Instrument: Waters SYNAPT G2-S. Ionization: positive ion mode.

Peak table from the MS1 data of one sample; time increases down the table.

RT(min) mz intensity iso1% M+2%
1.11 141.983 3.3e2 - -
1.11 135.993 3.0e2 - -
1.11 125.986 2.9e2 - -
1.11 271.106 2.4e2 - -
1.19 181.933 7.0e2 - -
1.19 152.071 6.3e2 - -
1.19 210.932 5.5e2 - -
1.19 296.158 2.7e2 - -
1.19 285.136 2.4e2 - -
1.25 233.114 7.4e2 - -
1.25 100.957 4.8e2 - -
1.25 101.940 3.6e2 - -
1.33 218.928 1.1e3 - -
1.33 209.928 8.5e2 - -
1.33 220.118 7.2e2 - -
1.33 192.949 6.0e2 - -
1.33 252.086 4.8e2 - -
1.33 505.225 4.6e2 - -
1.33 270.194 4.1e2 - -
1.33 193.097 4.0e2 - -
1.33 179.062 3.6e2 - -
1.33 124.955 3.4e2 - -
1.33 240.136 2.5e2 - -
1.38 151.922 1.4e3 - -
1.38 242.100 1.1e3 - -
1.38 340.197 8.8e2 - -
1.38 234.153 8.6e2 - -
1.38 110.009 4.4e2 - -
1.38 317.113 3.5e2 - -
1.38 320.128 2.6e2 - -
1.46 297.108 1.2e3 - -
1.46 191.941 1.0e3 - -
1.46 250.900 7.9e2 - -
1.46 348.131 7.6e2 - -
1.46 149.024 4.8e2 - -
1.46 112.076 3.4e2 - -
1.46 158.095 3.1e2 - -
1.46 232.985 2.9e2 - -
1.46 367.164 2.1e2 - -
1.52 236.939 8.2e2 - -
